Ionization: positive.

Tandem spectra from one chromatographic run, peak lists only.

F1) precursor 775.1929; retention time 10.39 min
(87.043 27) | (100.082 25) | (114.094 29) | (183.092 32) | (203.064 28) | (220.028 29) | (262.836 23) | (279.161 27) | (313.201 26) | (346.311 20) | (351.181 32) | (351.212 23) | (391.040 27) | (391.107 24) | (482.291 20) | (575.380 22) | (584.365 25) | (612.948 27) | (613.420 21) | (649.436 32) | (699.467 21) | (726.180 22) | (771.277 55) | (771.973 22) | (773.015 30) | (773.120 35) | (773.558 23) | (775.189 100)

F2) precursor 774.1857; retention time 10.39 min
(99.082 9) | (117.090 9) | (239.089 8) | (266.965 11) | (292.866 9) | (304.222 9) | (311.888 10) | (387.110 11) | (421.230 11) | (433.271 11) | (453.283 8) | (462.314 10) | (518.846 10) | (520.189 12) | (559.535 10) | (581.101 9) | (584.932 10) | (739.012 13) | (739.506 12) | (753.747 13) | (754.040 9) | (770.523 14) | (770.629 11) | (771.203 9) | (771.594 10) | (771.782 9) | (772.536 9) | (774.196 100)

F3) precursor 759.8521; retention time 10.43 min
(101.068 9) | (115.074 4) | (121.099 4) | (135.007 6) | (166.132 5) | (179.002 4) | (215.145 5) | (244.997 6) | (245.066 5) | (272.181 7) | (291.222 5) | (309.171 4) | (313.177 4) | (343.169 4) | (355.039 4) | (409.151 4) | (445.157 4) | (447.288 9) | (463.993 4) | (496.341 4) | (718.847 4) | (724.991 4) | (728.517 6) | (740.172 5) | (756.541 5) | (757.429 7) | (757.598 13) | (759.855 100)

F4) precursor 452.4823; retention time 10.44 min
(117.957 6) | (123.080 5) | (135.001 6) | (139.073 7) | (147.001 5) | (194.079 5) | (197.082 10) | (200.198 14) | (209.075 7) | (211.095 6) | (223.098 6) | (241.045 5) | (262.147 6) | (265.131 8) | (281.173 6) | (283.115 5) | (299.868 6) | (303.304 6) | (307.144 6) | (313.058 9) | (353.312 5) | (391.227 6) | (408.152 5) | (412.996 5) | (450.267 6) | (450.439 6) | (450.703 6) | (452.489 100)

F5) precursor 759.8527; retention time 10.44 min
(215.167 5) | (228.820 5) | (313.222 7) | (345.721 6) | (369.351 5) | (380.271 6) | (383.166 10) | (458.294 5) | (549.377 5) | (569.271 6) | (576.379 5) | (578.918 6) | (635.429 5) | (640.927 5) | (661.502 6) | (666.595 6) | (723.159 6) | (725.500 6) | (736.161 6) | (738.765 6) | (756.018 6) | (756.660 6) | (756.747 6) | (757.152 7) | (757.527 9) | (757.602 9) | (759.858 100)

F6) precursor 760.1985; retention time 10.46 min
(101.070 64) | (124.933 60) | (136.006 49) | (157.104 67) | (173.077 51) | (255.153 49) | (256.091 51) | (266.837 76) | (286.859 62) | (300.919 56) | (305.867 80) | (327.087 60) | (348.955 56) | (349.218 76) | (350.992 60) | (371.982 76) | (383.203 51) | (419.073 64) | (545.239 53) | (670.746 58) | (679.474 69) | (693.461 62) | (725.242 53) | (746.604 58) | (752.856 76) | (757.284 76) | (758.190 53) | (758.614 100)

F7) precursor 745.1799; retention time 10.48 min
(99.077 7) | (117.091 13) | (123.081 6) | (209.072 6) | (233.811 7) | (244.158 8) | (248.164 7) | (251.132 6) | (267.126 6) | (267.181 7) | (268.175 9) | (307.955 8) | (377.247 7) | (435.277 7) | (507.571 6) | (579.684 8) | (583.393 6) | (629.075 8) | (667.761 6) | (667.800 6) | (686.480 6) | (733.475 6) | (733.773 7) | (736.030 7) | (739.374 9) | (743.228 6) | (743.584 12) | (745.185 100)

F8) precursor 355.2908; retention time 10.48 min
(85.100 60) | (115.960 67) | (148.959 56) | (187.947 37) | (202.997 47) | (209.073 37) | (219.000 79) | (227.094 60) | (241.058 54) | (243.073 40) | (245.024 49) | (280.117 81) | (282.115 40) | (285.112 42) | (286.837 60) | (311.025 51) | (314.888 63) | (336.209 100) | (353.273 60) | (353.360 72)

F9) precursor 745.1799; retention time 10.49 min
(117.089 18) | (137.107 12) | (195.105 11) | (221.078 11) | (267.176 13) | (305.871 13) | (306.201 11) | (331.202 11) | (364.251 10) | (381.918 12) | (391.248 11) | (427.915 12) | (438.791 11) | (464.972 13) | (473.976 11) | (496.322 10) | (524.017 11) | (532.018 13) | (538.391 15) | (597.206 17) | (651.472 11) | (670.454 16) | (681.445 13) | (727.176 12) | (741.696 14) | (742.488 12) | (743.387 14) | (745.175 100)

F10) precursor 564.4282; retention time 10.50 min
(163.069 9) | (185.233 6) | (198.127 5) | (217.106 6) | (220.964 7) | (236.993 6) | (255.184 6) | (260.956 5) | (281.293 13) | (281.934 5) | (282.279 11) | (315.053 9) | (328.333 6) | (337.224 7) | (395.151 9) | (457.258 7) | (512.493 6) | (558.562 8) | (561.247 9) | (561.395 23) | (561.490 7) | (561.527 7) | (562.258 6) | (562.400 11) | (562.448 5) | (562.567 30) | (562.624 6) | (564.426 100)

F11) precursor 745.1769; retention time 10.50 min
(87.039 7) | (115.078 12) | (123.044 18) | (166.125 9) | (253.073 8) | (279.203 11) | (291.205 8) | (325.216 17) | (331.201 7) | (335.727 9) | (349.209 9) | (371.235 10) | (409.255 13) | (416.253 12) | (458.300 9) | (459.287 10) | (495.877 8) | (563.377 8) | (583.390 10) | (595.760 7) | (681.462 9) | (682.607 8) | (700.828 9) | (737.511 8) | (741.362 8) | (743.044 8) | (743.559 9) | (745.187 100)
